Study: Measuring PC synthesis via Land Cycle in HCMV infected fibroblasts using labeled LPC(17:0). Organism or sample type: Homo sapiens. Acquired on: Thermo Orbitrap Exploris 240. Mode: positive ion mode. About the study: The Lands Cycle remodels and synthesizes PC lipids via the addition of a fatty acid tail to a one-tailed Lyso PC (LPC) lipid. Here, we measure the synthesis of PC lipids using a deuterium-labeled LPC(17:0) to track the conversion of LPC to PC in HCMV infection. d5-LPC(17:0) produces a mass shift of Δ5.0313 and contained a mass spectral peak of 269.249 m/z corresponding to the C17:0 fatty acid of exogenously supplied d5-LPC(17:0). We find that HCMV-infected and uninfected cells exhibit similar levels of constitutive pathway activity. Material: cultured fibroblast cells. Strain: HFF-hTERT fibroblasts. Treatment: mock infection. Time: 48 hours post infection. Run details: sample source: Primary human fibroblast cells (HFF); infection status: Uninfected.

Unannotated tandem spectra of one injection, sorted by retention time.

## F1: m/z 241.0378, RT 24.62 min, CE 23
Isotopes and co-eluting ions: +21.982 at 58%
    84.936 [64.5%]
    92.893 [56.2%]
    103.960 [61.3%]
    191.193 [51.6%]
    204.872 [48.4%]
    210.210 [53.3%]
    219.063 [58.3%]
    241.038 [100.0%]

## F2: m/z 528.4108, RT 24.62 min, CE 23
    117.869 [79.2%]
    174.113 [75.7%]
    183.906 [78.5%]
    216.838 [72.6%]
    288.836 [77.1%]
    353.014 [78.5%]
    477.788 [100.0%]

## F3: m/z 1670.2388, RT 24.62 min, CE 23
    165.391 [80.8%]
    322.733 [78.7%]
    417.188 [100.0%]
    442.946 [85.7%]
    599.928 [79.2%]
    1008.297 [92.6%]
    1496.014 [98.2%]

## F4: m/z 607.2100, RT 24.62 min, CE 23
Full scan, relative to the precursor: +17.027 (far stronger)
    93.953 [92.8%]
    108.890 [81.7%]
    224.260 [95.3%]
    239.095 [100.0%]

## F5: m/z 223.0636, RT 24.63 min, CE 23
    49.989 [9.8%]
    71.033 [9.4%]
    90.865 [11.2%]
    204.142 [9.6%]
    223.064 [100.0%]

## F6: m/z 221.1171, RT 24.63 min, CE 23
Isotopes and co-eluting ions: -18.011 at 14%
    73.933 [4.9%]
    80.010 [5.4%]
    90.977 [20.6%]
    147.810 [4.7%]
    202.065 [7.8%]
    202.142 [5.1%]
    208.159 [4.6%]
    221.117 [100.0%]

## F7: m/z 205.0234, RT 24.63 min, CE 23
    63.938 [7.9%]
    88.978 [10.0%]
    144.944 [8.5%]
    205.023 [100.0%]

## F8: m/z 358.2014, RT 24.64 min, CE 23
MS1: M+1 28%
    50.393 [95.7%]
    56.344 [76.5%]
    56.897 [87.9%]
    63.649 [90.3%]
    75.389 [87.1%]
    98.750 [93.1%]
    101.623 [81.5%]
    116.405 [74.1%]
    146.861 [84.0%]
    185.738 [100.0%]
    264.479 [81.0%]

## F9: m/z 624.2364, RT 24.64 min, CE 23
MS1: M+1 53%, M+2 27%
    216.272 [62.1%]
    239.095 [100.0%]
    295.103 [87.1%]
    306.992 [60.3%]
    369.122 [64.7%]

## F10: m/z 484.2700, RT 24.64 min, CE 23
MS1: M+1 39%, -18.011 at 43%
    73.994 [40.8%]
    189.067 [37.5%]
    231.845 [48.5%]
    233.004 [40.5%]
    240.807 [37.1%]
    250.175 [40.0%]
    285.838 [37.8%]
    308.867 [38.7%]
    311.240 [37.8%]
    484.275 [100.0%]

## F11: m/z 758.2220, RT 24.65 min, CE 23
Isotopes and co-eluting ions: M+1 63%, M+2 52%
    149.045 [11.7%]
    167.056 [12.1%]
    221.084 [17.4%]
    225.043 [12.1%]
    239.096 [18.6%]
    281.051 [37.3%]
    295.104 [11.4%]
    299.062 [100.0%]
    355.069 [52.1%]
    359.028 [36.0%]
    415.037 [38.6%]
    429.089 [66.7%]
    503.107 [57.4%]
    758.222 [6.6%]

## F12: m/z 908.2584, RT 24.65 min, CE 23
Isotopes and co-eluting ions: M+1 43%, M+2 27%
    107.967 [100.0%]
    250.136 [80.3%]
    279.189 [84.4%]
    329.767 [74.1%]
    393.667 [77.1%]
    461.408 [72.3%]
    559.507 [93.2%]
    647.793 [77.4%]
    791.032 [78.8%]

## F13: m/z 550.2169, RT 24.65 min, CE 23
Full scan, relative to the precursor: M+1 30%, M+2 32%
    64.934 [84.6%]
    107.919 [94.0%]
    125.112 [91.0%]
    157.827 [93.4%]
    308.809 [85.5%]
    407.080 [100.0%]
    413.942 [94.2%]
    468.547 [85.7%]

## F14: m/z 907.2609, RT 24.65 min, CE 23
    128.933 [45.1%]
    231.963 [46.1%]
    355.070 [56.8%]
    370.274 [47.7%]
    429.090 [100.0%]
    430.090 [52.5%]
    461.436 [45.3%]
    484.372 [44.1%]
    520.384 [42.0%]
    652.718 [44.4%]
    716.836 [41.0%]
    836.458 [41.8%]

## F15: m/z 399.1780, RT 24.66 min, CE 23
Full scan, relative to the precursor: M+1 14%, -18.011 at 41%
    133.854 [2.1%]
    197.139 [2.1%]
    202.066 [3.5%]
    226.204 [2.2%]
    227.870 [2.4%]
    399.178 [100.0%]

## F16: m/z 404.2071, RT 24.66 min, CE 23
    88.004 [100.0%]
    88.979 [93.7%]
    264.075 [80.8%]
    272.170 [77.7%]
    276.136 [77.9%]
    329.041 [88.2%]
    356.802 [80.2%]

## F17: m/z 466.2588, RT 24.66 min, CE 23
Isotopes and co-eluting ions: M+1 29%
    57.238 [76.9%]
    57.289 [92.6%]
    66.350 [86.4%]
    69.666 [78.6%]
    75.632 [88.5%]
    79.996 [93.4%]
    97.588 [100.0%]
    160.538 [91.3%]
    164.575 [75.7%]
    170.773 [76.1%]
    173.463 [76.7%]
    278.058 [79.7%]
    337.820 [80.8%]

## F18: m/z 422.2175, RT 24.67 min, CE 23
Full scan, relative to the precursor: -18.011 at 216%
    135.949 [95.4%]
    149.897 [77.4%]
    199.257 [82.7%]
    286.741 [77.8%]
    290.815 [77.9%]
    310.287 [74.1%]
    388.176 [80.2%]
    401.206 [100.0%]
    420.421 [85.0%]

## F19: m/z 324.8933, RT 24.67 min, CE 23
    86.034 [85.4%]
    129.095 [79.6%]
    136.144 [89.2%]
    169.035 [79.9%]
    256.905 [100.0%]
    300.243 [81.2%]

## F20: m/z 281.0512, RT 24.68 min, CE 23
    104.899 [52.3%]
    242.151 [52.2%]
    262.187 [51.1%]
    281.051 [100.0%]

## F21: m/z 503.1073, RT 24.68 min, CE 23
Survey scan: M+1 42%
    115.960 [21.8%]
    281.051 [37.8%]
    299.062 [100.0%]
    415.037 [84.5%]
    503.105 [25.2%]

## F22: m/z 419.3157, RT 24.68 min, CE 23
    66.953 [77.2%]
    84.069 [80.7%]
    123.862 [99.4%]
    279.162 [85.5%]
    311.038 [100.0%]
    381.329 [78.3%]
    408.751 [89.0%]
    414.267 [99.0%]

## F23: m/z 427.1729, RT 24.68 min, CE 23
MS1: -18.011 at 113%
    70.023 [17.3%]
    93.071 [15.9%]
    294.209 [18.2%]
    427.171 [100.0%]

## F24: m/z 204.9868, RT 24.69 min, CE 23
    72.047 [8.6%]
    75.053 [8.8%]
    81.961 [8.4%]
    88.880 [9.2%]
    88.978 [29.1%]
    154.058 [9.6%]
    202.066 [16.8%]
    204.987 [100.0%]

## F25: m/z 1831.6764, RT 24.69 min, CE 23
    180.309 [89.2%]
    213.557 [87.2%]
    226.355 [96.0%]
    442.405 [94.1%]
    469.422 [100.0%]
    763.986 [99.6%]

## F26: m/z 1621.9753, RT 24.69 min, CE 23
    175.379 [16.7%]
    186.582 [17.6%]
    202.066 [27.8%]
    213.248 [15.4%]
    214.337 [17.7%]
    267.156 [16.3%]
    289.119 [16.5%]
    400.115 [16.9%]
    564.582 [17.1%]
    877.812 [20.0%]
    1394.609 [21.4%]
    1621.957 [100.0%]

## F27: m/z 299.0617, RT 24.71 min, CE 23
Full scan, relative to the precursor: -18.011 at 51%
    101.874 [33.4%]
    168.076 [31.2%]
    225.128 [41.7%]
    252.000 [41.3%]
    269.976 [31.9%]
    299.062 [100.0%]

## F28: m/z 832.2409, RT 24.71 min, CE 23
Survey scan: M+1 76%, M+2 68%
    94.962 [6.5%]
    194.989 [8.1%]
    202.089 [11.4%]
    221.084 [17.1%]
    239.095 [15.7%]
    281.051 [10.6%]
    299.062 [17.4%]
    355.070 [100.0%]
    359.031 [8.3%]
    383.862 [6.7%]
    415.038 [12.3%]
    429.089 [13.9%]
    503.106 [14.0%]
    798.008 [6.5%]

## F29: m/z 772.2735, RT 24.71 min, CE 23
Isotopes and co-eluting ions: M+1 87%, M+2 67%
    80.948 [86.2%]
    107.967 [64.5%]
    151.854 [54.5%]
    152.122 [49.9%]
    225.044 [49.5%]
    286.092 [58.6%]
    295.104 [100.0%]
    576.642 [57.7%]

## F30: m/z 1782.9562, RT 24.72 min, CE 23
    162.081 [54.2%]
    179.272 [53.5%]
    202.089 [100.0%]
    311.373 [51.6%]
    312.925 [57.9%]
    374.261 [63.0%]
    435.290 [59.4%]
    595.176 [63.4%]
    653.793 [60.7%]
